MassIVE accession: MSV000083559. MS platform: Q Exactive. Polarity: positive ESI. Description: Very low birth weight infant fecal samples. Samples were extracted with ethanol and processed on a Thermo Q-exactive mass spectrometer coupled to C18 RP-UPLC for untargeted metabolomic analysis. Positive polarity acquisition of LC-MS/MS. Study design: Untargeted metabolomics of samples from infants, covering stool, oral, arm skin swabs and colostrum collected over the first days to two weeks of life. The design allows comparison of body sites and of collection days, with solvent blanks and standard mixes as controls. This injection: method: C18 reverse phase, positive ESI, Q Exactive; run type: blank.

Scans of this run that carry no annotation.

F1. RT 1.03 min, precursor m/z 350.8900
50.0331 (Intensität 5)
90.9767 (Intensität 100)
101.9335 (Intensität 6)
149.0598 (Intensität 14)
282.8567 (Intensität 7)
282.9044 (Intensität 11)

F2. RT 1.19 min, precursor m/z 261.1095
57.0702 (Intensität 8)
62.9820 (Intensität 7)
84.9599 (Intensität 7)
90.9766 (Intensität 31)
105.1097 (Intensität 6)
109.9450 (Intensität 5)
151.9430 (Intensität 6)
181.1357 (Intensität 6)
220.9031 (Intensität 7)
237.9086 (Intensität 34)
261.1078 (Intensität 100)

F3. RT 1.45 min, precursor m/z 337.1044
84.0808 (Intensität 2)
184.1698 (Intensität 60)
337.1045 (Intensität 100)

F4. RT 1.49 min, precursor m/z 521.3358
102.0915 (Intensität 100)
122.8675 (Intensität 4)
128.1066 (Intensität 5)
151.9116 (Intensität 4)
183.7767 (Intensität 4)
215.9440 (Intensität 4)
221.7916 (Intensität 4)
243.1838 (Intensität 4)
279.3397 (Intensität 5)
280.1022 (Intensität 4)
302.1952 (Intensität 9)
328.2426 (Intensität 4)
391.4319 (Intensität 4)
401.8842 (Intensität 4)
412.8043 (Intensität 4)
428.1435 (Intensität 5)
485.3586 (Intensität 88)
486.3616 (Intensität 24)

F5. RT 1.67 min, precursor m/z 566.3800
102.0914 (Intensität 100)
123.1171 (Intensität 16)
126.0550 (Intensität 14)
183.1130 (Intensität 71)
566.3802 (Intensität 30)

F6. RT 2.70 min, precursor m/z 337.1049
81.0701 (Intensität 1)
84.0815 (Intensität 1)
85.0648 (Intensität 1)
93.0704 (Intensität 1)
123.1169 (Intensität 1)
143.0940 (Intensität 1)
179.9706 (Intensität 1)
183.9614 (Intensität 1)
211.2591 (Intensität 1)
232.9290 (Intensität 1)
245.1526 (Intensität 1)
257.3196 (Intensität 1)
337.1047 (Intensität 100)

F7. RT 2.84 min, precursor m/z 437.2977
53.9148 (Intensität 5)
73.8747 (Intensität 5)
149.0238 (Intensität 26)
163.8821 (Intensität 7)
437.2945 (Intensität 100)

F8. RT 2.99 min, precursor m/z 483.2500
67.9545 (Intensität 5)
93.0700 (Intensität 5)
99.0441 (Intensität 5)
114.9521 (Intensität 6)
123.0417 (Intensität 10)
196.1196 (Intensität 6)
198.8760 (Intensität 5)
267.1206 (Intensität 11)
310.1346 (Intensität 8)
368.8230 (Intensität 6)
483.2552 (Intensität 100)

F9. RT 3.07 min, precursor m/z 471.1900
74.0967 (Intensität 5)
81.0700 (Intensität 5)
93.0700 (Intensität 5)
97.1013 (Intensität 7)
125.0963 (Intensität 13)
135.0810 (Intensität 4)
183.1023 (Intensität 4)
189.1125 (Intensität 12)
227.0596 (Intensität 27)
227.1285 (Intensität 18)
241.0752 (Intensität 11)
245.0694 (Intensität 100)
246.0716 (Intensität 6)
263.0803 (Intensität 38)
283.0846 (Intensität 18)
301.0957 (Intensität 50)
319.1070 (Intensität 5)
471.1902 (Intensität 82)

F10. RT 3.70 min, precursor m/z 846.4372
69.0339 (Intensität 4)
107.0856 (Intensität 4)
119.0855 (Intensität 100)
120.0887 (Intensität 7)
129.0545 (Intensität 4)
133.0647 (Intensität 3)
135.0804 (Intensität 28)
147.0649 (Intensität 2)
281.1379 (Intensität 5)
415.2112 (Intensität 15)
416.2177 (Intensität 2)

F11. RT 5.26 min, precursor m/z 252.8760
73.0287 (Intensität 2)
81.0699 (Intensität 2)
87.0444 (Intensität 12)
95.0855 (Intensität 4)
152.0065 (Intensität 10)
184.8889 (Intensität 100)
185.8890 (Intensität 13)
195.0121 (Intensität 9)
196.0603 (Intensität 2)
211.0441 (Intensität 2)
224.0919 (Intensität 7)

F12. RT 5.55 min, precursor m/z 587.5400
50.0629 (Intensität 5)
99.0804 (Intensität 6)
394.4557 (Intensität 5)
420.7348 (Intensität 5)
519.2602 (Intensität 39)
520.2609 (Intensität 11)
587.5482 (Intensität 100)

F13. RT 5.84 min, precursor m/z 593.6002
309.3251 (Intensität 48)
310.3085 (Intensität 100)
311.3119 (Intensität 22)
327.3385 (Intensität 22)
351.0000 (Intensität 6)
351.3515 (Intensität 6)
425.8819 (Intensität 6)

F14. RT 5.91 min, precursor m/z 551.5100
56.9266 (Intensität 4)
82.1150 (Intensität 4)
89.0597 (Intensität 5)
167.9104 (Intensität 4)
268.2639 (Intensität 6)
281.2933 (Intensität 37)
282.2780 (Intensität 100)
283.2820 (Intensität 18)
295.2738 (Intensität 49)
295.3063 (Intensität 10)
296.2574 (Intensität 76)
296.2930 (Intensität 24)
297.2596 (Intensität 8)
299.3047 (Intensität 21)
310.3069 (Intensität 4)
313.2852 (Intensität 18)
440.9744 (Intensität 5)
551.5092 (Intensität 6)

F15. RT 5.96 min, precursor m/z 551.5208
57.0704 (Intensität 4)
82.9764 (Intensität 5)
139.1711 (Intensität 5)
221.0842 (Intensität 5)
268.2621 (Intensität 9)
281.2953 (Intensität 9)
282.2780 (Intensität 100)
283.2820 (Intensität 9)
295.2738 (Intensität 28)
295.3082 (Intensität 7)
296.2580 (Intensität 58)
296.2935 (Intensität 27)
297.2904 (Intensität 6)
299.3054 (Intensität 24)
310.3105 (Intensität 9)
313.2854 (Intensität 18)
313.3182 (Intensität 7)

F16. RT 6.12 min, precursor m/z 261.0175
83.8697 (Intensität 5)
98.9011 (Intensität 6)
136.0874 (Intensität 9)
152.9848 (Intensität 7)
170.9951 (Intensität 25)
176.0009 (Intensität 42)
194.0111 (Intensität 100)
202.0982 (Intensität 11)
217.0257 (Intensität 6)
219.1244 (Intensität 6)
238.0009 (Intensität 39)
244.1194 (Intensität 10)

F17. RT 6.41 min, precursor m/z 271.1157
148.0869 (Intensität 5)
162.9975 (Intensität 5)
230.1402 (Intensität 53)
231.1240 (Intensität 22)
271.1149 (Intensität 100)

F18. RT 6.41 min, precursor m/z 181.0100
57.9353 (Intensität 4)
98.9613 (Intensität 10)
114.9565 (Intensität 3)
116.9719 (Intensität 100)
117.9808 (Intensität 4)
125.9722 (Intensität 6)
138.1022 (Intensität 3)
139.0978 (Intensität 3)
139.9879 (Intensität 88)
140.0817 (Intensität 5)
140.9959 (Intensität 17)
141.0660 (Intensität 4)
148.9619 (Intensität 3)
164.0817 (Intensität 6)

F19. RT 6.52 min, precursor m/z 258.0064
80.9480 (Intensität 2)
87.9771 (Intensität 100)
90.9767 (Intensität 6)
104.0083 (Intensität 80)
105.0033 (Intensität 11)
107.0602 (Intensität 2)
147.0145 (Intensität 16)
148.0096 (Intensität 7)
190.0196 (Intensität 18)
241.0955 (Intensität 2)

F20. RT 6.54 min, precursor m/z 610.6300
107.9666 (Intensität 5)
157.0477 (Intensität 3)
281.2951 (Intensität 31)
282.2781 (Intensität 100)
283.2823 (Intensität 20)
299.3055 (Intensität 30)
309.3262 (Intensität 30)
310.3089 (Intensität 80)
311.3136 (Intensität 16)
327.3371 (Intensität 18)
438.1198 (Intensität 3)
565.5664 (Intensität 24)
566.5710 (Intensität 6)

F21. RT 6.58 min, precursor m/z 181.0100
57.9353 (Intensität 3)
59.0609 (Intensität 3)
98.9613 (Intensität 9)
114.9564 (Intensität 3)
116.9719 (Intensität 100)
117.9805 (Intensität 5)
121.0764 (Intensität 3)
122.0713 (Intensität 3)
125.9723 (Intensität 7)
136.0862 (Intensität 3)
138.1026 (Intensität 7)
139.0868 (Intensität 3)
139.0978 (Intensität 5)
139.9879 (Intensität 97)
140.0818 (Intensität 8)
140.9959 (Intensität 18)
141.0657 (Intensität 5)
164.0819 (Intensität 8)

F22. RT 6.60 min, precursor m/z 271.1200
64.9777 (Intensität 7)
90.9765 (Intensität 12)
124.0868 (Intensität 11)
135.0028 (Intensität 44)
148.0870 (Intensität 5)
149.0709 (Intensität 6)
162.9974 (Intensität 35)
184.8884 (Intensität 13)
189.1121 (Intensität 5)
225.1099 (Intensität 6)
230.0905 (Intensität 4)
230.1405 (Intensität 100)
231.1237 (Intensität 37)

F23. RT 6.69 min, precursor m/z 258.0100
80.9480 (Intensität 10)
87.9771 (Intensität 100)
90.9768 (Intensität 9)
104.0083 (Intensität 70)
105.0036 (Intensität 13)
120.9872 (Intensität 4)
147.0142 (Intensität 16)
148.0094 (Intensität 5)
155.9647 (Intensität 4)
190.0200 (Intensität 20)

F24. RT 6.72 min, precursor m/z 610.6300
50.9402 (Intensität 3)
64.9779 (Intensität 4)
75.9458 (Intensität 3)
89.9063 (Intensität 3)
90.9766 (Intensität 5)
91.0573 (Intensität 5)
170.0305 (Intensität 3)
281.2941 (Intensität 39)
282.2783 (Intensität 97)
283.2819 (Intensität 19)
299.3039 (Intensität 25)
309.3258 (Intensität 32)
310.3088 (Intensität 100)
311.3131 (Intensität 19)
327.3372 (Intensität 25)
505.7683 (Intensität 4)
565.5670 (Intensität 29)
566.5674 (Intensität 12)

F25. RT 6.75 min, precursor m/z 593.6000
64.9779 (Intensität 13)
72.8856 (Intensität 3)
87.9772 (Intensität 3)
90.9766 (Intensität 13)
104.0089 (Intensität 4)
108.8820 (Intensität 3)
162.9976 (Intensität 3)
188.9066 (Intensität 4)
309.3265 (Intensität 32)
310.3086 (Intensität 100)
311.3127 (Intensität 15)
327.3362 (Intensität 17)
344.9799 (Intensität 3)
593.5940 (Intensität 4)

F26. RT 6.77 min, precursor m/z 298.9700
87.0442 (Intensität 5)
87.9770 (Intensität 17)
89.0596 (Intensität 9)
90.9767 (Intensität 41)
104.0084 (Intensität 15)
133.0860 (Intensität 6)
135.0028 (Intensität 5)
147.0145 (Intensität 5)
162.9978 (Intensität 100)
164.0016 (Intensität 4)
184.8887 (Intensität 19)
190.0200 (Intensität 11)
230.9853 (Intensität 7)

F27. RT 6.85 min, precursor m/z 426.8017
64.9778 (Intensität 10)
90.9766 (Intensität 100)
118.9717 (Intensität 3)
162.9985 (Intensität 4)
190.9015 (Intensität 3)
222.9775 (Intensität 3)
286.1020 (Intensität 3)
339.9654 (Intensität 3)

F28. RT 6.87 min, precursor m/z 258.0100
80.9481 (Intensität 15)
87.9771 (Intensität 100)
90.9767 (Intensität 10)
104.0083 (Intensität 73)
105.0037 (Intensität 10)
120.9872 (Intensität 3)
147.0141 (Intensität 15)
148.0092 (Intensität 4)
155.9642 (Intensität 4)
190.0199 (Intensität 23)

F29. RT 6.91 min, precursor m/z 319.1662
59.0606 (Intensität 2)
64.9777 (Intensität 4)
80.9480 (Intensität 10)
82.9451 (Intensität 33)
87.9767 (Intensität 3)
90.9766 (Intensität 9)
104.0081 (Intensität 3)
107.9668 (Intensität 3)
119.0383 (Intensität 2)
184.8893 (Intensität 25)
213.1146 (Intensität 3)
319.1663 (Intensität 100)

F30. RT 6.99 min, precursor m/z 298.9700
87.0439 (Intensität 3)
87.9771 (Intensität 18)
89.0600 (Intensität 9)
90.9767 (Intensität 43)
104.0083 (Intensität 14)
133.0861 (Intensität 7)
147.0142 (Intensität 4)
162.9979 (Intensität 100)
164.0009 (Intensität 4)
184.8891 (Intensität 20)
190.0202 (Intensität 11)
230.9865 (Intensität 7)
283.1750 (Intensität 5)
